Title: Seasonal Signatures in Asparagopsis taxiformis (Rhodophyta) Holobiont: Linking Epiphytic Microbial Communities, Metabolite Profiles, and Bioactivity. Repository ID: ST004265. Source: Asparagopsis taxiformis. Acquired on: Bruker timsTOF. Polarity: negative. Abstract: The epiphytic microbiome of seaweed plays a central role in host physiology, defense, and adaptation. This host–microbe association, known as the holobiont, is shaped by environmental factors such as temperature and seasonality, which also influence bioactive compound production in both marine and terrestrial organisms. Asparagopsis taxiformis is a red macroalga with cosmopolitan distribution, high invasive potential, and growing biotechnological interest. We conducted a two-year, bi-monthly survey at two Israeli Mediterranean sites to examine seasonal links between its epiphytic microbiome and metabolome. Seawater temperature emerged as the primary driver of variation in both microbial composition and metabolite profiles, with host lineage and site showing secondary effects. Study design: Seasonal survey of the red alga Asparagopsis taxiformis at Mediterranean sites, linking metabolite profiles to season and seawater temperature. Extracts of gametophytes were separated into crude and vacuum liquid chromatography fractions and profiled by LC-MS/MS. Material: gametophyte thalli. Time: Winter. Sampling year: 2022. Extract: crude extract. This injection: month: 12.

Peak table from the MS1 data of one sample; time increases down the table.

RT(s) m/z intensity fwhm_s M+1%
651 718.7201 1.9e3 9 -
651 121.0297 1.7e3 31 -
651 765.5570 1.7e3 27 -
651 669.6054 1.7e3 45 62
651 719.9885 1.7e3 11 -
651 763.3338 1.7e3 22 -
651 732.5922 1.6e3 9 -
651 340.3225 1.5e3 13 -
651 697.5447 1.5e3 20 -
651 963.4439 1.5e3 13 -
651 657.3347 1.4e3 45 -
653 774.5795 3.9e3 8 -
653 221.0674 3.9e3 74 -
653 515.2819 2.8e3 74 -
653 510.2631 2.5e3 127 -
653 719.6160 2.4e3 15 70
653 253.0935 2.4e3 59 -
653 1211.7550 2.4e3 13 87
653 773.6329 2.3e3 45 67
653 977.4619 2.0e3 32 -
653 718.9922 2.0e3 13 -
653 425.1855 1.9e3 67 -
653 611.4535 1.9e3 17 -
653 717.5738 1.9e3 30 -
653 647.3065 1.7e3 41 -
653 779.5729 1.6e3 37 -
653 433.2635 1.6e3 59 -
653 421.1489 1.5e3 73 -
655 719.5497 3.9e3 20 55
655 561.4383 3.5e3 63 45
655 479.3054 3.3e3 65 47
655 696.6155 3.2e3 33 50
655 611.3839 2.7e3 56 47
655 845.6369 2.5e3 50 -
655 284.2619 2.1e3 37 -
655 531.3732 2.0e3 74 -
655 719.2074 1.7e3 13 119
655 511.2608 1.5e3 65 -
655 359.2632 1.3e3 17 -
655 653.3601 1.1e3 11 -
657 857.4985 3.8e3 7 -
657 365.2187 2.6e3 56 -
657 671.2964 1.8e3 19 -
657 787.5554 1.5e3 28 -
657 145.0327 1.3e3 10 -
659 539.3270 3.6e3 65 46
659 419.1517 3.1e3 97 -
659 735.5266 2.5e3 62 63
659 669.2999 2.5e3 32 -
659 596.3772 2.4e3 41 -
659 383.1750 2.2e3 149 -
659 101.9244 1.7e3 36 -
659 129.0557 1.7e3 9 -
659 554.3621 1.6e3 23 -
659 731.4378 1.5e3 44 -
659 381.3734 1.3e3 13 -
659 142.9442 1.3e3 16 -
659 115.0765 1.3e3 23 -
661 141.0170 3.2e3 56 -
661 788.6728 3.0e3 71 -
661 493.3902 2.7e3 8 -
661 550.3857 2.5e3 81 -
661 239.0943 1.5e3 35 -
661 755.4287 1.4e3 25 -
662 288.7789 4.0e3 43 -
662 443.1418 2.2e3 89 -
662 598.3704 2.2e3 83 -
662 846.6384 1.8e3 40 -
662 625.3995 1.6e3 27 -
662 692.5784 1.5e3 18 -
662 290.7759 1.4e3 24 -
664 127.0015 1.9e3 63 -
664 277.1828 1.2e3 15 -
666 299.0449 3.4e3 88 -
666 717.6112 3.1e3 77 -
666 187.8771 3.0e3 46 -
666 709.4901 2.5e3 38 -
666 773.3634 1.8e3 17 -
666 132.9236 1.6e3 26 -
666 1008.4293 1.4e3 12 -
666 282.2525 1.2e3 9 -
666 830.5705 1.2e3 9 -
667 759.6178 3.2e3 70 68
667 578.4790 2.9e3 20 -
667 901.6064 2.1e3 16 -
667 1022.4439 1.8e3 16 -
667 606.4489 1.6e3 33 -
667 352.2052 1.1e3 13 -
668 564.3448 3.8e3 5 -
668 114.9492 3.5e3 42 -
668 302.9881 1.5e3 8 -
668 903.6086 1.5e3 13 -
670 759.5106 3.0e3 58 73
670 843.5824 2.7e3 22 50
670 196.8429 2.2e3 59 -
670 320.9980 2.0e3 9 -
670 1043.4146 1.7e3 7 -
671 829.5682 2.5e3 22 -
672 364.3226 4.0e3 6 -
672 973.5112 3.4e3 17 -
673 761.5294 1.6e3 16 -
673 497.3396 1.4e3 5 -
676 481.3326 3.9e3 6 -
676 959.4950 3.0e3 16 54
676 949.4672 2.5e3 15 47
677 605.4799 3.3e3 26 -
677 185.0607 2.8e3 10 -
677 974.5155 2.0e3 14 -
677 131.9446 1.7e3 32 -
677 851.5524 1.7e3 20 -
678 326.2703 2.4e3 11 -
678 214.8596 1.7e3 38 -
678 837.5382 1.6e3 16 -
680 496.2824 3.4e3 10 -
680 405.0371 2.7e3 10 -
680 391.0212 2.3e3 10 -
680 556.3011 2.3e3 9 -
680 221.1543 1.7e3 24 -
680 199.8515 1.5e3 21 -
681 217.8542 3.4e3 45 -
681 606.4830 1.7e3 20 -
681 298.2394 1.4e3 5 -
682 775.5916 1.5e3 5 -
683 566.4796 4.1e3 10 -
684 316.7797 1.6e3 13 -
685 497.3404 3.7e3 6 -
685 483.3258 2.0e3 5 -
686 643.4640 1.5e3 4 -
687 650.5006 2.6e3 6 -
687 664.5151 2.3e3 6 -
687 655.4217 1.5e3 5 -
688 461.3634 2.8e3 6 -
688 220.1473 2.5e3 6 -
688 722.4297 1.3e3 4 -
690 973.5656 3.4e3 8 58
691 937.5874 2.1e3 11 -
692 197.9018 1.6e3 19 -
693 237.9160 1.7e3 19 -
694 114.9492 1.7e3 10 -
695 356.8485 3.2e3 24 -
696 199.8975 2.1e3 34 -
696 378.8523 1.7e3 10 -
697 154.9474 3.1e3 29 -
697 239.9115 1.4e3 10 -
699 240.9084 3.4e3 19 -
699 320.8811 2.7e3 11 -
699 438.8182 2.6e3 15 -
699 174.9540 1.8e3 9 -
699 156.9436 1.6e3 14 -
699 234.9209 1.5e3 9 -
699 338.7616 1.5e3 5 -
700 176.9495 2.8e3 25 -
700 218.8527 1.1e3 8 -
701 318.8850 4.1e3 15 -
701 202.8910 2.8e3 12 -
701 420.9718 2.4e3 15 -
701 298.8790 1.8e3 9 -
701 176.8845 1.4e3 9 -
703 100.9678 3.7e3 14 -
703 511.1829 3.2e3 16 47
703 360.8396 3.0e3 11 -
703 279.8711 2.6e3 17 -
703 280.8679 2.0e3 13 -
703 382.8416 1.8e3 6 -
703 199.8512 1.6e3 13 -
704 178.8445 2.5e3 9 -
704 180.8421 2.1e3 12 -
704 300.8751 2.0e3 13 -
704 160.9347 1.7e3 7 -
705 174.8875 3.8e3 17 -
705 436.8212 3.0e3 16 -
705 294.8318 1.9e3 7 -
705 358.8447 1.7e3 13 -
706 137.8920 4.1e3 19 -
707 354.8537 4.0e3 29 -
707 100.9262 1.5e3 9 -
707 227.8305 1.2e3 9 -
708 196.8695 3.2e3 15 -
711 134.9731 1.8e3 15 -
711 302.8340 1.5e3 10 -
712 180.9263 1.6e3 25 -
715 248.8957 1.4e3 8 -
715 408.7986 1.4e3 9 -
715 342.8267 1.3e3 8 -
716 246.8985 4.0e3 18 -
716 448.7913 1.2e3 6 -
717 156.9214 3.5e3 55 -
717 392.8554 2.9e3 27 -
717 116.9725 1.5e3 13 -
717 188.9055 1.4e3 12 -
718 429.2137 2.2e3 17 -
718 118.9517 2.0e3 60 -
718 288.8885 1.3e3 8 -
720 286.8911 3.4e3 22 -
720 458.8278 2.2e3 44 -
722 239.8718 1.6e3 14 -
722 340.7990 1.1e3 10 -
723 240.8713 2.9e3 22 -
723 237.8716 2.5e3 17 -
723 234.8727 2.2e3 22 -
